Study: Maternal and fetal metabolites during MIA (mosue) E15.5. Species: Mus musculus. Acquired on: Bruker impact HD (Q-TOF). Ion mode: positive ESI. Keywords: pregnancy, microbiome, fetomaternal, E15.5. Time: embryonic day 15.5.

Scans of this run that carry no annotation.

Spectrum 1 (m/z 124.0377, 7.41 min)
mass,Rel. Int.
80.0474,0.040
91.0178,0.025
99.9453,0.043
106.0698,0.015
110.9756,0.021
113.9590,0.016
116.9663,0.017
124.0379,1.000

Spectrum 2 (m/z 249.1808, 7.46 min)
mass,Rel. Int.
87.0432,0.112
125.9976,0.128
135.0815,0.237
136.9021,0.090
147.0001,0.099
149.0096,0.103
158.9963,0.109
168.9264,0.051
169.0139,0.070
181.9750,0.067
185.0084,0.087
189.0394,0.112
226.9461,0.070
226.9719,0.106
227.0825,0.109
245.0882,0.080
249.1827,1.000

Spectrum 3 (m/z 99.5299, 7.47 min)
mass,Rel. Int.
79.0162,0.321
82.9644,0.472
87.0031,1.000
88.0037,0.566
96.0101,0.472
97.0305,0.604

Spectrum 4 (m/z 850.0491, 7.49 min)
mass,Rel. Int.
119.0841,0.051
415.2098,0.053
432.2460,0.028
437.1919,1.000
438.1958,0.242
439.2012,0.046
808.0029,0.107

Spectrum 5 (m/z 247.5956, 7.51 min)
mass,Rel. Int.
94.0598,0.044
94.9805,0.034
98.9751,0.038
100.9895,0.041
107.0834,0.182
110.9749,0.089
114.9597,0.047
117.0597,0.038
119.0607,0.038
119.0827,0.077
121.1401,0.037
135.0798,0.431
140.9835,0.038
147.0354,0.136
148.0423,0.044
149.0125,0.040
149.0333,0.074
150.0450,0.074
151.0477,0.047
156.0383,0.044
165.0483,0.065
169.0506,0.198
170.0564,0.040
178.0557,0.208
181.0672,0.043
200.0695,0.087
204.9717,0.050
214.0732,0.072
227.0786,0.196
228.0784,0.049
233.0474,0.038
236.0865,1.000
236.2907,0.041
238.0885,0.038
245.0016,0.050
245.0950,0.408

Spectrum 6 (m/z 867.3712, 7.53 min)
mass,Rel. Int.
84.0802,0.034
86.0929,0.029
104.1082,0.042
132.9771,0.029
193.1339,0.025
281.0093,0.025
288.1342,0.027
301.1489,0.027
351.8385,0.033
353.2032,0.029
378.8969,0.029
404.2209,0.027
409.2837,0.033
437.1980,0.035
453.0936,0.055
453.1663,1.000
454.1324,0.034
454.1699,0.173
455.1599,0.108
456.1640,0.035
457.2267,0.029
496.4327,0.027
563.3684,0.026
599.9880,0.034
629.6801,0.026
637.9656,0.030
656.8179,0.027
686.4784,0.037
692.6398,0.027
704.6133,0.032
765.2791,0.046
776.8966,0.032
823.1349,0.050
826.0715,0.026
831.0477,0.027
865.6315,0.027

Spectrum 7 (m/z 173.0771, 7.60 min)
mass,Rel. Int.
90.9034,0.077
114.9472,0.102
122.0157,0.074
131.9283,0.093
132.8855,0.052
135.0365,0.085
142.9516,0.049
149.9372,0.124
150.0160,0.058
157.0102,0.088
165.9523,0.047
173.0749,1.000

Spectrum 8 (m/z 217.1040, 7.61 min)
mass,Rel. Int.
134.9994,0.083
135.9235,0.087
135.9654,0.097
157.9178,0.087
158.0090,0.177
159.0027,0.073
173.9447,0.059
174.0794,0.097
175.9047,0.118
181.0261,0.059
183.0157,0.094
183.7913,0.038
184.0880,0.090
184.1433,0.062
184.1574,0.069
186.9865,0.101
193.9943,0.104
195.1123,0.056
197.2298,0.132
210.9880,0.069
217.1040,1.000

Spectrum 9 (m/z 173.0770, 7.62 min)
mass,Rel. Int.
85.0395,0.110
130.9434,0.124
130.9714,0.100
131.0024,0.096
131.0853,0.086
131.9258,0.263
132.9543,0.100
149.9449,0.096
150.0151,0.100
154.9617,0.120
155.9734,0.163
173.0761,1.000

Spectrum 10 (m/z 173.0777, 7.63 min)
mass,Rel. Int.
110.9746,0.039
131.9274,0.148
132.9574,0.087
133.9347,0.076
142.9524,0.048
149.9398,0.026
150.0128,0.078
150.9677,0.061
157.8678,0.050
159.0328,0.044
167.9782,0.052
173.0782,1.000

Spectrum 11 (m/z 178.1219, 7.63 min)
mass,Rel. Int.
97.9901,0.051
105.0351,0.061
118.0612,0.051
119.0472,0.179
135.9271,0.051
137.9668,0.043
153.9378,0.179
154.9314,0.066
159.0053,0.059
176.0553,0.066
178.1195,1.000

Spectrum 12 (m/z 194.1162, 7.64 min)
mass,Rel. Int.
117.0676,0.061
130.9996,0.091
131.9920,0.070
135.0416,0.228
138.9559,0.076
140.9016,0.067
141.9572,0.082
150.9367,0.043
152.9125,0.079
153.0033,0.070
167.0682,0.052
167.0925,0.094
170.9092,0.088
175.0522,0.097
181.7948,0.106
194.1194,1.000

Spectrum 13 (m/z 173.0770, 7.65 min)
mass,Rel. Int.
115.0554,0.100
125.9625,0.060
131.9267,0.317
132.9582,0.160
133.9284,0.064
133.9648,0.107
148.9936,0.089
149.9379,0.199
151.0596,0.135
155.9704,0.196
164.9717,0.096
167.9675,0.064
173.0757,1.000

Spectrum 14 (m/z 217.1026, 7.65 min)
mass,Rel. Int.
84.9553,0.062
97.9901,0.060
98.9846,0.057
133.9304,0.140
134.9306,0.088
135.9304,0.060
151.9361,0.101
152.9720,0.057
158.0915,0.057
158.8015,0.047
159.0108,0.176
168.9809,0.057
169.9625,0.054
174.9579,0.091
175.9123,0.078
176.9704,0.080
182.0380,0.041
194.0007,0.067
194.9808,0.080
195.0123,0.060
217.1030,1.000

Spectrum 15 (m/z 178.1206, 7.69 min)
mass,Rel. Int.
81.0699,0.049
119.0483,0.078
120.0480,0.073
131.0842,0.078
135.9304,0.057
137.0943,0.086
153.9345,0.168
159.0052,0.067
163.0729,0.091
164.0739,0.070
166.0081,0.104
172.0142,0.104
178.1212,1.000

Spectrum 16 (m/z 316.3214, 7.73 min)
mass,Rel. Int.
106.0863,0.054
111.0842,0.086
123.1185,0.113
155.0858,0.057
159.0085,0.086
175.0105,0.081
187.8893,0.064
222.9419,0.054
230.9939,0.057
236.9690,0.039
245.2210,0.047
272.1494,0.064
281.2413,0.069
299.2684,0.079
299.6762,0.032
314.3793,0.037
316.3189,1.000

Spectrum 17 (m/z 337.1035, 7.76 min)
mass,Rel. Int.
86.0973,0.063
135.0892,0.044
158.9850,0.041
159.9992,0.041
172.9540,0.051
184.8837,0.039
198.8988,0.027
199.0477,0.078
205.8195,0.020
213.1081,0.030
215.1795,0.044
216.0681,0.059
228.0767,0.025
231.9908,0.022
232.9316,0.036
234.9029,0.046
243.9534,0.049
263.2290,0.039
277.0162,0.064
277.1349,0.034
291.1130,0.056
294.0036,0.063
312.9223,0.025
314.1242,0.036
314.8342,0.025
316.9371,0.041
318.0806,0.047
321.2513,0.024
322.7951,0.036
328.0528,0.049
335.1571,0.117
335.2208,0.076
335.2587,0.036
337.1032,1.000

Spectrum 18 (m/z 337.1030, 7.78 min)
mass,Rel. Int.
80.9459,0.047
125.9821,0.036
149.8963,0.051
151.8645,0.058
171.0683,0.056
187.0791,0.045
190.8473,0.069
193.9618,0.058
196.1298,0.051
220.8690,0.034
234.9297,0.028
237.9730,0.113
251.8752,0.043
253.9954,0.034
256.1019,0.060
267.0649,0.081
269.0242,0.064
272.9433,0.036
272.9738,0.047
276.1150,0.054
281.7709,0.041
282.8340,0.036
288.1771,0.034
299.1228,0.043
308.8554,0.043
309.0794,0.062
314.9052,0.049
321.1213,0.058
327.1444,0.092
335.1525,0.056
335.2160,0.071
337.1006,1.000

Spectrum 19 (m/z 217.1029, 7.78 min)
mass,Rel. Int.
132.9519,0.055
133.9280,0.112
135.9260,0.107
135.9635,0.066
150.9624,0.098
152.9671,0.032
158.9929,0.052
174.9438,0.035
175.9591,0.133
176.0187,0.061
191.9227,0.089
193.9187,0.061
194.9966,0.086
203.9925,0.101
204.0529,0.104
210.9807,0.069
217.1028,1.000

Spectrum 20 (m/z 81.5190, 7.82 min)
mass,Rel. Int.
76.5156,0.473
79.0169,1.000
79.5133,0.132

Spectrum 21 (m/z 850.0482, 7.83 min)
mass,Rel. Int.
141.1009,0.043
177.0672,0.043
182.9746,0.043
193.8969,0.040
193.9979,0.048
231.1010,0.051
260.1056,0.055
297.0729,0.047
339.9350,0.062
359.9447,0.067
415.2065,0.046
415.2641,0.043
436.9360,0.044
437.1939,0.166
451.9582,0.046
477.7818,0.051
523.9414,0.043
563.9404,0.043
568.9526,0.044
580.5976,0.047
583.9686,0.059
591.6287,0.047
611.6790,0.042
635.9341,0.043
655.7367,0.054
675.9788,0.180
757.8007,0.057
808.0024,1.000
808.7911,0.046
809.0059,0.384
810.0351,0.042
810.6887,0.046
827.0174,0.040
846.5428,0.040
846.7031,0.050
850.0466,0.406

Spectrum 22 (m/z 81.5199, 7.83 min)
mass,Rel. Int.
76.5133,0.472
79.0167,1.000

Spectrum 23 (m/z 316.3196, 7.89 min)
mass,Rel. Int.
106.0852,0.050
111.0778,0.089
135.0810,0.060
137.0919,0.053
150.8235,0.031
168.9748,0.072
186.9239,0.075
189.1204,0.067
206.8992,0.050
207.0278,0.038
210.8810,0.089
216.9120,0.072
222.9950,0.077
223.0594,0.046
225.0194,0.038
225.0412,0.096
234.9273,0.046
243.9812,0.084
244.0543,0.067
254.8862,0.048
256.0034,0.062
258.1200,0.103
259.1670,0.065
268.0904,0.053
271.2818,0.041
272.7398,0.031
276.9385,0.070
281.2464,0.038
284.8820,0.058
294.1185,0.043
296.9572,0.048
297.0818,0.043
299.0558,0.096
302.0608,0.058
316.3216,1.000

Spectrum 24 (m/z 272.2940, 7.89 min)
mass,Rel. Int.
111.0462,0.099
117.9564,0.152
127.1111,0.157
139.0251,0.063
148.0836,0.090
195.1389,0.094
204.9427,0.117
208.9597,0.112
228.0371,0.085
229.1486,0.054
229.9724,0.121
237.9063,0.099
246.9215,0.152
255.1658,0.193
266.0518,0.081
270.3255,0.206
272.2937,1.000

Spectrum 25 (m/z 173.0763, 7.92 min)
mass,Rel. Int.
113.9448,0.105
121.0163,0.134
130.0628,0.076
131.9281,0.126
132.9274,0.051
133.9291,0.087
149.9370,0.191
150.9661,0.079
154.9251,0.119
167.9545,0.152
173.0771,1.000

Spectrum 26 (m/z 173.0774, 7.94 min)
mass,Rel. Int.
95.9456,0.097
114.9635,0.085
117.1514,0.127
130.0667,0.127
131.0168,0.140
131.9292,0.356
131.9491,0.072
132.0046,0.216
132.9219,0.089
133.9349,0.191
142.0296,0.208
145.9856,0.089
146.9914,0.089
149.9306,0.072
150.0007,0.093
150.9699,0.136
154.9633,0.131
173.0763,1.000

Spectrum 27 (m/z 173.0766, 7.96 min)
mass,Rel. Int.
100.0115,0.062
113.9407,0.112
114.0170,0.091
130.0623,0.071
131.9287,0.165
149.9480,0.068
149.9832,0.050
151.9727,0.074
155.0076,0.041
155.9657,0.059
158.1746,0.056
160.0791,0.071
167.9398,0.050
167.9716,0.068
173.0764,1.000

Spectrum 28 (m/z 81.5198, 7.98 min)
mass,Rel. Int.
76.5123,0.431
79.0157,1.000

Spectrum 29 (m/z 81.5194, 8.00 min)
mass,Rel. Int.
75.0090,0.187
76.5158,0.368
79.0178,1.000
79.5184,0.126

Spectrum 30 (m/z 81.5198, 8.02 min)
mass,Rel. Int.
79.0171,1.000

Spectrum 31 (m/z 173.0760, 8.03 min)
mass,Rel. Int.
104.9864,0.106
113.0353,0.094
113.9407,0.106
125.9608,0.057
129.0751,0.142
131.9278,0.106
132.0957,0.094
132.9616,0.114
133.9291,0.098
135.9267,0.049
139.1840,0.126
139.9639,0.073
148.9456,0.073
149.9401,0.159
151.9398,0.098
155.9789,0.081
162.0554,0.094
173.0778,1.000

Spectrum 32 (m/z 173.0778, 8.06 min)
mass,Rel. Int.
88.0142,0.062
115.9599,0.065
116.9262,0.047
122.0172,0.109
130.0576,0.084
131.9247,0.138
134.1594,0.062
142.1052,0.098
143.9656,0.109
149.9386,0.378
155.9710,0.076
170.9731,0.113
173.0771,1.000

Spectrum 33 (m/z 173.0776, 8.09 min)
mass,Rel. Int.
84.9594,0.071
125.0962,0.078
130.9321,0.057
131.0017,0.041
131.9267,0.144
132.9553,0.069
133.9361,0.071
134.9765,0.085
142.0755,0.046
149.9404,0.053
149.9569,0.039
150.0141,0.135
151.9412,0.046
154.9691,0.048
155.9468,0.055
161.0585,0.087
165.0629,0.046
169.9822,0.076
173.0782,1.000

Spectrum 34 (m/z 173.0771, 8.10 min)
mass,Rel. Int.
87.0040,0.091
87.9603,0.054
118.0556,0.050
125.9642,0.061
130.9310,0.052
131.9294,0.222
132.0000,0.036
132.9566,0.091
133.9533,0.050
134.0377,0.050
142.9723,0.050
143.0365,0.061
148.9694,0.043
149.9444,0.073
155.9771,0.061
156.1469,0.100
163.9676,0.066
165.0514,0.052
165.9684,0.073
167.9544,0.059
169.0465,0.048
173.0766,1.000

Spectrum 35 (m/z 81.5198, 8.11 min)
mass,Rel. Int.
76.5139,0.159
79.0170,1.000

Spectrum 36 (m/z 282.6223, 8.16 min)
mass,Rel. Int.
83.9542,0.141
109.0995,0.101
118.9218,0.234
133.0344,0.225
134.1066,0.119
135.9240,0.159
136.9108,0.106
136.9315,1.000
152.0165,0.119
154.9436,0.344
169.1565,0.106
175.9156,0.189
176.1498,0.132
180.9556,0.145
183.0375,0.110
183.9256,0.110
187.1115,0.115
190.9606,0.229
191.0305,0.167
197.9816,0.154
198.9297,0.145
201.9918,0.119
204.1767,0.106
210.9678,0.392
223.0654,0.137
243.0674,0.167
243.1365,0.379
257.0791,0.115
265.2127,0.123
270.0247,0.150

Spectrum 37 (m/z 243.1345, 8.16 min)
mass,Rel. Int.
117.0643,0.043
124.0247,0.050
182.9354,0.039
182.9789,0.046
202.2113,0.046
211.1191,0.046
213.8849,0.020
219.9052,0.039
225.2195,0.017
243.1321,1.000

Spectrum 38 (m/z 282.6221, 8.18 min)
mass,Rel. Int.
98.9751,0.213
115.9635,0.236
116.9686,0.213
118.9239,0.488
125.9170,0.142
136.9299,1.000
140.9288,0.157
149.0922,0.157
152.0105,0.197
154.9382,0.142
155.9775,0.189
156.8891,0.197
162.9483,0.142
166.9925,0.150
184.9904,0.228
198.9691,0.165
210.9661,0.527
211.0704,0.315
212.9647,0.197
225.9609,0.142
228.9826,0.339
231.8908,0.157
234.9366,0.236
239.2348,0.205
240.9607,0.205
243.1309,0.890
247.8898,0.205
261.9549,0.157
264.2319,0.220
272.0182,0.165
281.0847,0.205

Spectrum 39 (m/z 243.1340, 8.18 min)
mass,Rel. Int.
80.0458,0.073
98.9724,0.062
109.0978,0.068
123.1136,0.062
131.9781,0.070
142.1553,0.073
144.9214,0.084
156.8913,0.070
160.0186,0.057
169.9427,0.057
172.0765,0.081
177.9765,0.051
182.0975,0.054
198.9579,0.133
201.9736,0.079
210.8781,0.049
218.9863,0.084
243.1352,1.000

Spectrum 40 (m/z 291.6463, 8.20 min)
mass,Rel. Int.
91.0752,0.333
104.1062,1.000
112.9885,0.386
118.9198,0.456
133.1140,0.544
145.0841,0.491
162.9440,0.351
171.1085,0.351
174.8955,0.263
180.9565,0.456
184.0715,0.754
195.0181,0.438
196.9254,0.368
198.9652,0.912
203.0857,0.281
205.0139,0.316
207.8725,0.562
209.9153,0.333
210.9674,0.526
225.1046,0.438
226.0221,0.316
228.8259,0.491
228.9394,0.491
231.1570,0.298
242.0902,0.456
247.0852,0.333
250.9588,0.456
254.1238,0.438
254.9862,0.474
255.1301,0.649
276.0467,0.368
276.0809,0.614
277.0353,0.404
282.8208,0.368
289.9150,0.368
